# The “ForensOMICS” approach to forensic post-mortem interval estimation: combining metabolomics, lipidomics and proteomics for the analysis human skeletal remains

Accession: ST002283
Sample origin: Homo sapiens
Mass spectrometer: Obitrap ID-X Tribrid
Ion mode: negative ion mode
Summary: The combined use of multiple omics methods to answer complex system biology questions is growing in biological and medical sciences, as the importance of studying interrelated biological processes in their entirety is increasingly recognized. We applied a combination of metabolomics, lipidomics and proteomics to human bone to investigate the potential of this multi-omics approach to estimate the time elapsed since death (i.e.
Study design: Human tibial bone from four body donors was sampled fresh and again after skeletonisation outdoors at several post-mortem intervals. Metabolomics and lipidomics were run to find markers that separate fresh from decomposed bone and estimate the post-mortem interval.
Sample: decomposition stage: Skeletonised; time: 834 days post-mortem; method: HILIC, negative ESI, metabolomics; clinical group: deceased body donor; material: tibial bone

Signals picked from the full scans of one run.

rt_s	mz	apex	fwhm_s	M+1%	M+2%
734	825.584	1.7e5	20	-	-
734	987.693	5.7e4	18	-	-
734	936.696	5.7e4	17	-	-
734	916.670	4.9e4	18	-	-
734	698.794	4.0e4	11	-	-
734	409.289	4.6e4	84	-	-
735	370.242	5.7e4	114	-	-
735	980.760	4.4e4	17	-	-
735	509.350	3.8e4	20	-	-
735	945.645	1.3e5	20	65	-
735	977.757	1.1e5	17	-	-
735	827.583	1.1e5	23	-	-
735	826.586	1.1e5	20	-	-
736	988.695	4.6e4	17	50	-
736	937.699	3.9e4	15	-	-
736	828.753	3.5e4	10	-	-
736	368.245	1.5e5	114	-	-
736	979.758	8.2e4	18	-	-
736	838.781	3.6e4	11	-	-
738	646.853	4.4e4	23	-	-
738	937.625	1.4e5	115	74	44
738	911.677	1.2e5	20	-	-
738	482.331	9.6e4	21	-	-
738	978.760	8.5e4	21	-	-
738	903.599	7.6e4	18	-	-
738	634.819	6.0e4	104	-	-
738	828.584	5.3e4	20	-	-
738	848.669	4.4e4	50	44	-
739	947.647	4.6e4	17	-	-
739	794.758	5.9e4	4	55	-
740	630.807	4.7e4	19	-	-
740	966.866	4.0e4	5	61	-
740	776.811	3.9e4	46	-	-
741	770.793	3.8e4	30	-	-
742	797.772	1.0e5	9	71	-
744	773.763	3.7e4	6	-	-
746	806.758	4.2e4	6	42	-
747	406.269	1.1e5	20	-	-
747	745.741	5.7e4	7	51	-
749	1121.875	5.4e4	8	76	44
750	642.834	3.7e4	23	-	-
751	770.793	4.3e4	22	-	-
752	708.824	5.3e4	22	-	-
752	630.807	5.1e4	23	-	-
752	757.752	4.3e4	5	-	-
753	776.811	3.7e4	21	-	-
753	483.326	1.0e5	20	-	-
753	808.773	7.6e4	5	63	24
754	979.758	7.4e4	18	-	-
754	798.744	4.0e4	5	60	-
754	1051.796	3.8e4	15	69	-
754	786.840	3.6e4	14	-	-
755	712.835	6.7e4	23	-	-
755	755.543	4.8e4	20	-	-
755	991.636	4.1e4	18	-	-
755	823.618	3.5e4	9	-	-
755	947.648	4.7e4	18	-	-
755	646.853	4.7e4	22	-	-
756	718.853	5.7e4	24	-	-
756	484.328	3.6e4	21	-	-
756	1169.982	4.9e4	5	-	-
757	1101.995	2.0e5	5	70	27
757	1148.000	1.1e5	6	87	31
757	847.667	6.2e4	68	-	-
758	881.661	7.8e4	73	-	-
758	1128.011	7.1e4	8	103	36
758	1170.986	4.7e4	5	36	-
758	441.279	3.8e4	20	-	-
759	1174.016	5.8e4	9	78	36
759	409.289	4.6e4	20	-	-
759	988.695	5.1e4	15	-	-
759	831.652	4.4e4	13	-	-
759	916.670	4.1e4	11	-	-
760	754.547	5.6e4	19	-	-
760	937.699	3.5e4	19	-	-
760	795.591	1.3e5	21	-	-
760	977.757	1.1e5	18	-	-
760	508.347	8.4e4	21	-	-
760	702.807	5.9e4	21	-	-
760	874.610	4.2e4	21	-	-
761	568.835	4.3e4	23	-	-
762	946.648	9.2e4	18	-	-
762	896.652	3.8e4	15	50	-
762	797.591	6.9e4	18	-	-
762	578.866	6.3e4	24	-	-
762	980.759	4.8e4	18	51	-
762	1085.906	4.5e4	5	70	-
762	1005.795	3.9e4	20	-	-
763	753.544	8.9e4	20	-	-
763	987.692	6.6e4	17	-	-
763	831.560	5.4e4	21	-	-
763	1049.796	4.7e4	17	79	-
763	992.638	4.4e4	16	-	-
763	681.505	4.0e4	17	-	-
763	945.645	1.1e5	19	-	-
763	978.760	9.3e4	18	-	-
763	698.794	4.1e4	21	-	-
763	1093.844	4.0e4	17	71	-
765	439.281	9.7e4	19	-	-
765	1091.844	5.4e4	17	-	-
765	936.696	5.2e4	16	-	-
765	894.649	8.5e4	18	65	-
766	796.594	7.5e4	19	-	-
766	780.823	4.2e4	24	-	-
766	512.877	3.7e4	16	-	-
766	994.897	3.6e4	5	-	-
766	1092.845	4.8e4	9	-	-
766	636.821	4.1e4	22	-	-
766	798.592	4.1e4	18	-	-
767	950.871	3.6e4	5	51	-
767	432.863	3.7e4	25	-	-
769	825.803	1.0e5	7	-	-
769	1053.880	4.4e4	6	-	-
772	826.807	6.6e4	9	-	-
772	799.788	2.0e5	7	62	18
777	773.772	5.7e4	6	37	-
781	870.631	1.1e5	15	51	-
781	982.675	3.9e4	11	-	-
781	945.787	4.7e4	6	-	-
783	894.649	6.7e4	13	-	-
783	895.653	6.2e4	9	52	-
784	945.645	1.1e5	10	66	39
784	916.670	3.5e4	12	77	-
785	922.708	1.8e5	87	33	-
785	979.672	1.1e5	106	89	-
785	1050.799	5.3e4	20	-	-
789	1077.834	5.8e4	22	-	-
789	913.677	4.8e4	19	-	-
789	1094.844	4.1e4	15	-	-
790	988.695	6.8e4	19	-	-
790	932.860	3.8e4	6	81	-
790	979.758	9.1e4	20	-	-
790	1069.876	7.8e4	5	70	27
790	873.607	7.5e4	19	-	-
790	755.543	4.8e4	22	-	-
790	720.407	3.9e4	17	-	-
791	1092.846	7.1e4	18	-	-
791	981.674	6.1e4	36	-	-
792	987.692	8.4e4	19	-	-
792	936.696	6.0e4	20	82	-
792	1109.853	4.1e4	13	-	-
793	1051.797	5.6e4	17	55	-
793	980.759	6.2e4	20	-	-
794	879.850	5.6e4	7	-	-
795	1049.796	6.0e4	19	-	-
797	853.834	1.0e5	7	60	-
797	1069.730	3.5e4	32	-	-
799	1053.880	6.8e4	5	77	31
800	827.819	1.2e5	6	61	19
800	999.834	9.7e4	6	87	28
802	1065.996	6.6e4	6	80	-
805	874.798	3.5e4	4	59	-
807	1080.011	5.7e4	5	68	-
808	502.848	3.6e4	9	-	-
810	1117.895	3.7e4	5	-	-
815	1096.898	3.7e4	7	99	-
815	686.427	3.7e4	19	-	-
817	910.680	1.9e5	15	90	48
818	987.692	7.5e4	14	-	-
818	938.699	4.3e4	10	-	-
818	650.366	4.3e4	17	-	-
820	936.696	6.2e4	14	79	-
820	988.695	6.1e4	12	55	-
821	907.881	6.0e4	7	-	-
821	1056.775	3.6e4	25	-	-
821	1068.809	3.5e4	27	-	-
822	1078.837	4.9e4	43	-	-
822	908.884	4.9e4	6	-	-
825	881.866	6.7e4	6	67	24
826	997.818	3.9e4	4	47	-
829	990.790	4.4e4	47	-	-
836	989.789	9.5e4	84	-	-
838	978.759	1.4e5	53	-	-
839	988.788	1.8e5	90	-	-
839	980.759	6.9e4	49	-	-
848	977.757	1.9e5	50	-	-
848	1120.883	8.1e4	65	-	-
849	979.757	1.2e5	51	-	-
852	1111.854	3.7e4	40	-	-
852	1121.884	4.3e4	57	-	-
855	1055.773	4.3e4	59	-	-
866	1119.880	8.3e4	68	-	-
867	1109.853	5.0e4	50	88	-
